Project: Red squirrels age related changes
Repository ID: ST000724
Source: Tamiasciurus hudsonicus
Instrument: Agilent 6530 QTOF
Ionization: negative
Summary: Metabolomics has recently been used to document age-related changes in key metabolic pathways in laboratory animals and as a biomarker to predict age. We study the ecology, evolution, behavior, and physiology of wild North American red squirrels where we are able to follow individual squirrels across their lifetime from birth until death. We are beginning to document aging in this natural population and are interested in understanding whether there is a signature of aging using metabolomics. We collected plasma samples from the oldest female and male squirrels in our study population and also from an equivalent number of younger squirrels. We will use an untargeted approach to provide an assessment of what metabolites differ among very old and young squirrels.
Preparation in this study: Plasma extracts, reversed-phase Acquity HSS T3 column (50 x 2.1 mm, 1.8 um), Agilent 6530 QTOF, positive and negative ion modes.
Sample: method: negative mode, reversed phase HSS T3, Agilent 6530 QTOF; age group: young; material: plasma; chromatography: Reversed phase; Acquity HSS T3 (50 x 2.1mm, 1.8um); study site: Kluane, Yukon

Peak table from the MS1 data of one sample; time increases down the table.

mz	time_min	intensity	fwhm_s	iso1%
481.314	22.45	2.9e3	3	-
453.233	22.45	2.6e3	3	-
635.339	22.46	7.8e3	6	27
409.297	22.46	7.5e3	3	34
638.278	22.46	5.7e3	6	47
946.673	22.46	2.3e3	3	72
441.321	22.46	2.3e3	3	-
578.222	22.46	2.2e3	4	-
696.304	22.46	2.1e3	6	50
714.278	22.46	1.8e3	6	-
297.243	22.47	9.1e3	3	22
702.322	22.47	5.5e3	4	32
624.308	22.47	5.0e3	4	-
593.361	22.47	3.7e3	3	-
987.642	22.47	2.3e3	4	71
339.216	22.48	5.9e3	3	17
593.275	22.48	5.0e3	6	36
792.574	22.48	4.0e3	3	45
467.335	22.48	3.6e3	5	37
354.154	22.48	3.1e3	3	-
275.174	22.48	2.1e3	5	-
453.322	22.48	1.9e3	4	-
692.299	22.48	1.8e3	4	42
625.323	22.48	1.7e3	3	-
119.908	22.48	1.6e3	8	-
163.896	22.48	1.6e3	7	-
451.320	22.48	1.8e3	2	-
116.928	22.49	1.1e4	15	-
273.208	22.49	5.5e3	3	-
748.549	22.49	4.9e3	2	38
131.944	22.49	4.3e3	13	-
323.176	22.49	2.6e3	6	24
514.310	22.49	2.2e3	3	-
457.291	22.49	2.1e3	4	45
348.102	22.49	1.9e3	3	-
136.891	22.49	1.8e3	8	-
816.531	22.49	1.7e3	4	-
327.127	22.50	8.1e3	2	-
538.335	22.50	5.6e3	2	-
346.101	22.50	4.9e3	3	-
573.492	22.50	4.7e3	4	40
606.336	22.50	4.4e3	3	-
559.475	22.50	4.2e3	3	44
375.134	22.50	4.0e3	4	-
328.137	22.50	3.3e3	2	-
539.345	22.50	2.9e3	3	-
285.164	22.50	2.7e3	3	-
608.334	22.50	2.5e3	3	37
607.347	22.50	2.2e3	4	-
414.138	22.50	2.2e3	3	-
596.339	22.50	1.7e3	3	-
882.531	22.50	1.7e3	3	-
365.107	22.50	1.6e3	3	-
764.540	22.50	1.6e3	3	-
736.548	22.51	5.4e3	2	-
400.157	22.51	3.9e3	3	-
357.148	22.51	2.5e3	4	-
517.385	22.51	1.8e3	4	-
377.132	22.51	1.8e3	3	-
804.536	22.51	1.7e3	2	-
820.516	22.52	1.1e4	4	48
640.293	22.52	5.1e3	3	-
528.310	22.52	4.4e3	2	-
494.325	22.52	4.3e3	3	-
337.155	22.52	4.2e3	5	-
469.334	22.52	1.8e3	9	-
945.634	22.52	1.6e3	2	72
415.285	22.53	7.2e3	6	28
363.253	22.53	6.2e3	3	-
690.323	22.53	4.8e3	3	-
439.337	22.53	4.6e3	6	-
612.306	22.53	4.4e3	5	-
626.281	22.53	4.1e3	3	47
975.642	22.53	2.5e3	2	60
174.955	22.53	1.9e3	8	-
680.296	22.53	1.9e3	3	-
614.310	22.53	1.8e3	5	-
314.171	22.53	1.7e3	6	-
468.216	22.53	1.6e3	3	-
758.310	22.53	1.6e3	3	-
367.244	22.53	7.9e3	9	-
403.308	22.53	7.6e3	3	-
413.333	22.53	6.1e3	3	23
435.311	22.53	3.6e3	9	-
383.257	22.53	2.9e3	8	-
900.627	22.53	2.3e3	5	51
382.262	22.53	1.9e3	6	-
215.032	22.53	1.6e3	10	-
301.217	22.54	1.1e4	3	23
449.326	22.54	8.3e3	9	33
862.554	22.54	5.8e3	22	-
369.239	22.54	3.6e3	6	-
489.325	22.54	2.1e3	5	-
481.330	22.54	1.9e3	4	-
459.311	22.55	5.4e3	4	-
516.323	22.55	5.1e3	3	-
441.323	22.55	3.5e3	2	-
409.294	22.55	3.1e3	3	-
405.303	22.55	2.6e3	5	-
128.949	22.55	1.7e3	14	-
